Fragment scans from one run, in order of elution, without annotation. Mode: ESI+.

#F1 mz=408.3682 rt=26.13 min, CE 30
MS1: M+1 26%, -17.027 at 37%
- strong [over 20%]: 130.391, 101.397, 195.123, 89.060, 178.579, 77.554, 145.785, 89.082

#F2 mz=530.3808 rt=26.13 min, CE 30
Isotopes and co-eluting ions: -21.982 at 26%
- strong [over 20%]: 166.022, 107.067, 468.259, 243.940, 118.926

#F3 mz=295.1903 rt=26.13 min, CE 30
- strong [over 20%]: 104.611, 275.911

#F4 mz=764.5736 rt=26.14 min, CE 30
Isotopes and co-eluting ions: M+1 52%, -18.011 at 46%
- weak [up to 20%]: 103.027, 275.319, 82.040, 94.097
- strong [over 20%]: 102.127

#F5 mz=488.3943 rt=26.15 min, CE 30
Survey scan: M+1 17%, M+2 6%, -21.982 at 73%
- strong [over 20%]: 111.529, 71.464, 66.805

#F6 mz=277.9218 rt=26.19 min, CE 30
- strong [over 20%]: 107.966, 146.154, 73.843, 200.427, 130.810, 266.975, 59.733, 66.446

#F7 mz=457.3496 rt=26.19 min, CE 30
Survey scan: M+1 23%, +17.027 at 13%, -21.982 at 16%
- weak [up to 20%]: 415.929, 69.679, 103.600, 205.329, 101.058
- strong [over 20%]: 457.355

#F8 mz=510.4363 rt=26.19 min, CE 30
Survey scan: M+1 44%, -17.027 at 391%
- strong [over 20%]: 56.500, 56.941, 74.696, 62.182, 93.204

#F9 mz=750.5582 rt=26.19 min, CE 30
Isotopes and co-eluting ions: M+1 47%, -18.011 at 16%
- weak [up to 20%]: 84.655, 371.125, 151.167
- strong [over 20%]: 88.112

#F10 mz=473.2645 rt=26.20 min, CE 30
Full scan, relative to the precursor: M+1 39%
- strong [over 20%]: 59.060, 58.670, 214.350, 52.147, 81.926, 160.735

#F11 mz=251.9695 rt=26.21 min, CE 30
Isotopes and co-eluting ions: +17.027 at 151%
- strong [over 20%]: 102.127, 75.714, 211.048, 81.756

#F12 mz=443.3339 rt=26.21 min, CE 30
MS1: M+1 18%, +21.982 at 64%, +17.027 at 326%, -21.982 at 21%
- weak [up to 20%]: 368.013, 59.060, 267.699, 54.028
- strong [over 20%]: 443.334

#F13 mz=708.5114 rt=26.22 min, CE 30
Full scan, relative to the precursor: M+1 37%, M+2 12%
- weak [up to 20%]: 170.214
- strong [over 20%]: 495.265, 551.334, 607.396, 439.202

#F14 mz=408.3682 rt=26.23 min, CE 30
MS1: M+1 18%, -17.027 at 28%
- strong [over 20%]: 66.175, 184.055, 138.005, 96.678, 65.991, 65.703, 87.740

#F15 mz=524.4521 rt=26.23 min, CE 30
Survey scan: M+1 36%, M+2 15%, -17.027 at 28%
- strong [over 20%]: 318.366, 257.204, 174.010, 217.123

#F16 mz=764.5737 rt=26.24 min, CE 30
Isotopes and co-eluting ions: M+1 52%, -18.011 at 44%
- weak [up to 20%]: 145.776, 258.522, 85.940, 102.616, 190.328
- strong [over 20%]: 102.127

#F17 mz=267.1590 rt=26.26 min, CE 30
- strong [over 20%]: 263.608, 255.446, 72.129, 107.826, 91.167, 126.139

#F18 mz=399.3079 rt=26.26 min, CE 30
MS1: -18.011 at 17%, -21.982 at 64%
- weak [up to 20%]: 56.291
- strong [over 20%]: 399.307, 68.734, 233.559, 95.728, 146.759, 295.450, 59.176, 94.627, 89.329, 53.257

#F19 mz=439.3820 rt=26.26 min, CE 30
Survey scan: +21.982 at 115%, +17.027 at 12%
- strong [over 20%]: 68.716, 377.385, 55.671

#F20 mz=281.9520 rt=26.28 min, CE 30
- strong [over 20%]: 104.992, 141.911, 92.504, 84.526, 85.992

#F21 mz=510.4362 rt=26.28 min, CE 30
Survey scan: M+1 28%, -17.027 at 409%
- strong [over 20%]: 173.044, 113.045, 79.774, 149.355, 109.456, 94.060, 81.216, 164.625

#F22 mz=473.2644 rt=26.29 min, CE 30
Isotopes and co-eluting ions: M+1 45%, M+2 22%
- strong [over 20%]: 59.060, 125.373, 72.640, 334.350

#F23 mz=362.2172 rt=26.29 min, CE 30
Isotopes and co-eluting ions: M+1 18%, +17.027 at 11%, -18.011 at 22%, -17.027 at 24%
- strong [over 20%]: 102.515, 243.450, 255.299, 220.378, 307.543, 128.943

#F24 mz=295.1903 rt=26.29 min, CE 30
- strong [over 20%]: 171.566, 249.152, 275.146, 90.638, 195.719

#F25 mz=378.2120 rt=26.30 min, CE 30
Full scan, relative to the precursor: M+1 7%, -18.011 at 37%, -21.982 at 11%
- strong [over 20%]: 74.931, 108.131, 178.374, 79.220, 327.052, 67.427

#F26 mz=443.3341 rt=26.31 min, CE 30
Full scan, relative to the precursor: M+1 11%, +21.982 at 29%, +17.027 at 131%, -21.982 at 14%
- weak [up to 20%]: 355.765, 110.983, 308.320, 157.111
- strong [over 20%]: 443.334

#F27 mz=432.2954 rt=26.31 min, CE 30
- strong [over 20%]: 88.112, 186.995, 104.992, 283.779

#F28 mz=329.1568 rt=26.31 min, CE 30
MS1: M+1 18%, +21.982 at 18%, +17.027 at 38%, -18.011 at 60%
- strong [over 20%]: 94.246, 82.027, 169.074, 57.324

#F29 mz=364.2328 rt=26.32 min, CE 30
- weak [up to 20%]: 134.984, 81.323, 326.158, 53.412
- strong [over 20%]: 104.992

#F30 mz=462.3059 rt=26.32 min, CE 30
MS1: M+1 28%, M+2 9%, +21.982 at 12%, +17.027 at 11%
- strong [over 20%]: 88.112, 205.277, 448.270, 98.832, 60.150, 60.858, 252.896

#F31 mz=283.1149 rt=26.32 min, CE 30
- strong [over 20%]: 104.992, 56.153, 50.458, 70.387

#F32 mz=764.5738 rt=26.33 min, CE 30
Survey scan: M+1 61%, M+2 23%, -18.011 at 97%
- strong [over 20%]: 102.128, 448.503, 733.601, 497.568, 136.065, 499.224, 224.139

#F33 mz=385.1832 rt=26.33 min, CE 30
- strong [over 20%]: 109.065, 97.065, 94.885, 137.059, 271.139

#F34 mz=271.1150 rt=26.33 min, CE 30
- strong [over 20%]: 104.992, 154.120, 107.967, 140.105

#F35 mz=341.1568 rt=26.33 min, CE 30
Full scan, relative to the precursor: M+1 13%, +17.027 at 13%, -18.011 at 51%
- strong [over 20%]: 209.079, 57.315, 63.558, 225.596, 91.103

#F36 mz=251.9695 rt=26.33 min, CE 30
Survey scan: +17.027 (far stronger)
- strong [over 20%]: 102.128, 64.739, 215.450, 54.728, 176.937, 205.502, 102.592, 84.041

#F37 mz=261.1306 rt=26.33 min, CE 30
- strong [over 20%]: 261.131, 194.323, 142.430, 234.973, 168.594, 181.392, 70.556, 147.449, 139.292, 60.254, 58.526

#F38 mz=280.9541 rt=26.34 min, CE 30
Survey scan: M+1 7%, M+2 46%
- weak [up to 20%]: 110.846, 82.919, 151.144, 205.261
- strong [over 20%]: 104.992

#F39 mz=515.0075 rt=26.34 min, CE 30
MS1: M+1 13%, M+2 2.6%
- weak [up to 20%]: 113.887, 392.718, 186.974, 215.827, 214.184
- strong [over 20%]: 186.995, 268.999, 104.992

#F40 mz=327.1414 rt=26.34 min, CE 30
- strong [over 20%]: 104.992, 123.041, 134.100, 81.889, 101.008

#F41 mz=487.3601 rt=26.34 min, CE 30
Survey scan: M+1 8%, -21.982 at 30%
- weak [up to 20%]: 197.950, 318.694, 358.668
- strong [over 20%]: 487.364

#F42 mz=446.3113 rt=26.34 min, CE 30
- weak [up to 20%]: 187.957
- strong [over 20%]: 104.992, 88.112, 281.953, 118.971, 186.996

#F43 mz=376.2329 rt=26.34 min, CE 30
- strong [over 20%]: 88.112, 59.091, 216.912, 55.972

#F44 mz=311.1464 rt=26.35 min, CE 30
- strong [over 20%]: 311.145, 228.005, 94.074, 102.924, 237.897, 74.000, 70.914, 58.994, 176.084, 65.930, 109.961, 229.031, 159.880, 218.201, 298.841, 248.909, 103.900, 169.951, 228.972, 212.056, 88.970, 122.908, 76.965, 143.812, 134.850, 187.815, 124.054, 145.932

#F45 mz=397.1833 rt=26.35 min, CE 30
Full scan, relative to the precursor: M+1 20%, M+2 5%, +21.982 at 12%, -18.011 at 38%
- strong [over 20%]: 117.091, 68.928, 306.628, 211.688, 232.155

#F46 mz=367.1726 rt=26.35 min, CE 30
- strong [over 20%]: 104.992, 205.052, 123.041, 186.995, 52.074, 84.006

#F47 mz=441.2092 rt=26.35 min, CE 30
- strong [over 20%]: 181.084, 76.541, 52.153, 189.014, 87.245

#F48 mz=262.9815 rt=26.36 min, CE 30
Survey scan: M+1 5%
- weak [up to 20%]: 51.323, 67.870, 134.640, 91.708
- strong [over 20%]: 132.138, 104.992, 146.154

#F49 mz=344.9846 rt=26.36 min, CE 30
- weak [up to 20%]: 88.112, 80.947, 311.777
- strong [over 20%]: 104.992, 262.981

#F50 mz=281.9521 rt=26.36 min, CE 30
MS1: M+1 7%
- weak [up to 20%]: 209.078, 273.797, 231.186, 144.918, 144.955
- strong [over 20%]: 104.992, 118.971

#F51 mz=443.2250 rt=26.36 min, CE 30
- strong [over 20%]: 201.946, 59.060, 88.112, 301.282, 434.926, 50.955

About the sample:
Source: Caenorhabditis elegans
Mass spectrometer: Thermo Orbitrap ID-X Tribrid
Study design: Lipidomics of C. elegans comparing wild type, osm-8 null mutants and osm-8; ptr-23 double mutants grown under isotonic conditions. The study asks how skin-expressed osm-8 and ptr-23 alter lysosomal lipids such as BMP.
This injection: method: positive mode lipidomics, C18; medium: NGM plates with OP50, 51 mM NaCl; material: whole worms (day 1 adults); genotype: osm-8(dr170) ptr-23(dr180) double mutant; time: day 1 adult
Project: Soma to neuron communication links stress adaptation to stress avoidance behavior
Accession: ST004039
